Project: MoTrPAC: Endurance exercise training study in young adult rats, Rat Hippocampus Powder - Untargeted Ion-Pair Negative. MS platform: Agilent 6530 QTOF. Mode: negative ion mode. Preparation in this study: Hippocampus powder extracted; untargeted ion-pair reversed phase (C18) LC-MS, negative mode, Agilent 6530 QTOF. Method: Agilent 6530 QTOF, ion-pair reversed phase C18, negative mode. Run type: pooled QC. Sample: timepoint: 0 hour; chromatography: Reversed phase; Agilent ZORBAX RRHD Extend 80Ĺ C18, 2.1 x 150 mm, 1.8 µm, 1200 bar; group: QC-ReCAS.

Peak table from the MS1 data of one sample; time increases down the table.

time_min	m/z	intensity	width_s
13.17	641.038	1.5e3	28
13.17	837.042	1.5e3	9
13.17	775.043	1.5e3	11
13.17	601.027	1.3e3	40
13.17	785.049	1.3e3	15
13.17	627.038	1.3e3	26
13.17	635.027	1.1e3	6
13.17	955.050	8.4e2	16
13.17	666.027	8.0e2	10
13.17	750.046	7.9e2	7
13.19	677.032	1.6e3	14
13.19	689.038	1.3e3	24
13.19	883.048	1.1e3	12
13.19	707.042	1.0e3	8
13.19	667.022	9.1e2	8
13.19	925.053	8.4e2	13
13.19	967.058	8.2e2	8
13.19	800.055	7.4e2	13
13.19	728.058	7.1e2	6
13.19	963.068	6.8e2	9
13.21	663.031	1.6e3	28
13.21	727.033	1.6e3	10
13.21	721.041	1.4e3	19
13.21	653.041	1.4e3	11
13.21	703.049	1.2e3	12
13.21	637.027	1.2e3	14
13.21	893.044	1.1e3	13
13.21	857.030	1.0e3	10
13.21	599.042	1.0e3	6
13.21	603.036	9.8e2	14
13.21	979.053	8.4e2	10
13.21	554.009	7.8e2	15
13.21	752.054	7.2e2	9
13.21	842.042	6.8e2	10
13.21	670.037	6.6e2	11
13.22	625.027	1.6e3	5
13.22	745.033	1.5e3	7
13.22	807.036	1.3e3	11
13.22	795.049	1.1e3	8
13.22	839.047	1.1e3	15
13.22	685.041	1.1e3	23
13.22	853.034	1.1e3	7
13.22	595.035	1.0e3	29
13.22	891.032	9.0e2	10
13.24	783.049	1.5e3	9
13.24	803.045	1.4e3	16
13.24	755.039	1.3e3	20
13.24	719.045	1.3e3	14
13.24	645.041	1.3e3	8
13.24	635.037	1.2e3	9
13.24	919.038	9.3e2	7
13.24	947.057	8.5e2	12
13.24	891.049	8.0e2	11
13.24	561.018	7.3e2	12
13.26	647.034	1.8e3	15
13.26	735.041	1.8e3	46
13.26	633.037	1.6e3	30
13.26	593.023	1.6e3	13
13.26	609.041	1.3e3	7
13.26	887.044	1.2e3	14
13.26	665.035	1.1e3	20
13.26	607.035	1.0e3	13
13.26	742.038	8.8e2	10
13.26	927.054	8.7e2	12
13.26	740.032	8.4e2	7
13.26	957.049	7.9e2	18
13.26	943.053	7.8e2	16
13.26	672.033	7.6e2	21
13.26	676.036	7.3e2	6
13.26	1007.059	6.9e2	6
13.26	505.012	6.8e2	16
13.27	767.041	1.4e3	11
13.27	551.032	1.1e3	37
13.27	849.042	1.1e3	13
13.27	690.041	1.0e3	17
13.27	949.048	9.1e2	11
13.27	770.042	8.6e2	19
13.27	728.036	8.4e2	20
13.29	697.045	1.5e3	24
13.29	831.046	1.4e3	16
13.29	677.043	1.4e3	10
13.29	699.036	1.4e3	20
13.29	759.036	1.3e3	10
13.29	877.048	1.2e3	14
13.29	667.049	1.1e3	10
13.29	770.064	9.3e2	8
13.29	569.027	9.1e2	24
13.29	993.062	8.5e2	9
13.29	496.309	7.5e2	6
13.31	761.036	1.7e3	11
13.31	819.036	1.4e3	8
13.31	671.040	1.4e3	42
13.31	695.028	1.3e3	9
13.31	664.029	1.0e3	11
13.31	601.037	9.3e2	9
13.31	736.042	9.0e2	10
13.31	656.052	7.1e2	16
13.31	982.018	6.5e2	22
13.32	703.041	1.7e3	7
13.32	701.038	1.4e3	5
13.32	729.036	1.4e3	11
13.32	713.031	1.3e3	10
13.32	615.042	1.2e3	13
13.32	639.037	1.2e3	7
13.32	897.040	1.1e3	10
13.32	583.034	1.1e3	26
13.32	859.033	1.0e3	13
13.32	611.031	9.7e2	7
13.32	816.061	9.4e2	17
13.32	694.048	9.0e2	9
13.32	766.044	8.0e2	8
13.32	652.031	6.7e2	7
13.32	1013.038	6.6e2	8
13.34	813.058	1.6e3	9
13.34	681.029	1.5e3	15
13.34	645.028	1.4e3	30
13.34	613.030	1.4e3	20
13.34	615.032	1.2e3	23
13.34	595.024	1.0e3	13
13.34	810.065	9.8e2	9
13.34	554.002	8.7e2	8
13.34	963.037	7.5e2	11
13.34	654.045	7.1e2	13
13.36	749.046	1.7e3	36
13.36	883.056	1.4e3	14
13.36	747.054	1.3e3	7
13.36	684.046	8.1e2	12
13.37	903.062	1.4e3	31
13.37	651.032	1.3e3	27
13.37	834.040	1.2e3	5
13.37	728.045	1.1e3	10
13.37	825.038	1.1e3	11
13.37	927.069	1.1e3	5
13.37	788.056	1.0e3	9
13.37	947.042	9.0e2	24
13.37	389.309	8.3e2	7
13.37	648.043	7.5e2	14
13.37	904.036	7.0e2	7
13.37	878.052	6.5e2	5
13.37	620.043	6.5e2	8
13.39	771.045	2.0e3	38
13.39	677.031	1.4e3	6
13.39	685.032	1.4e3	15
13.39	797.039	1.3e3	25
13.39	873.047	1.3e3	13
13.39	911.054	1.3e3	17
13.39	599.020	1.2e3	27
13.39	945.065	1.2e3	19
13.39	649.036	1.1e3	34
13.39	563.027	8.2e2	11
13.39	603.037	8.1e2	4
13.39	862.050	7.7e2	9
13.41	711.035	2.2e3	18
13.41	742.054	1.9e3	16
13.41	691.037	1.4e3	38
13.41	748.053	1.2e3	23
13.41	631.023	1.1e3	8
13.41	794.040	9.5e2	6
13.41	806.047	9.1e2	15
13.41	734.044	8.1e2	16
13.41	706.033	7.5e2	8
13.42	703.051	1.5e3	8
13.42	665.036	1.5e3	23
13.42	895.063	1.4e3	38
13.42	701.047	1.4e3	7
13.42	887.058	1.3e3	19
13.42	669.041	1.1e3	8
13.42	700.039	1.0e3	20
13.42	840.043	1.0e3	18
13.42	583.026	1.0e3	9
13.42	678.025	9.4e2	5
13.42	778.052	7.6e2	10
13.42	858.049	7.4e2	11
13.44	755.049	1.9e3	36
13.44	879.044	1.5e3	21
13.44	845.041	1.4e3	7
13.44	637.034	1.2e3	4
13.44	885.042	1.1e3	9
13.44	907.062	1.1e3	21
13.44	951.058	9.2e2	19
13.44	514.285	9.2e2	6
13.44	458.238	8.9e2	9
13.44	646.041	8.2e2	9
13.44	977.075	7.9e2	7
13.44	571.019	7.7e2	7
13.44	784.084	7.4e2	7
13.44	938.070	6.5e2	8
13.46	817.048	2.1e3	38
13.46	747.048	1.9e3	23
13.46	705.042	1.6e3	20
13.46	733.042	1.6e3	22
13.46	1038.020	1.6e3	36
13.46	881.059	1.4e3	35
13.46	909.070	1.3e3	7
13.46	933.058	1.2e3	40
13.46	704.043	1.1e3	6
13.46	623.028	1.1e3	22
13.46	636.027	1.1e3	8
13.46	941.042	9.8e2	9
13.46	939.052	9.6e2	17
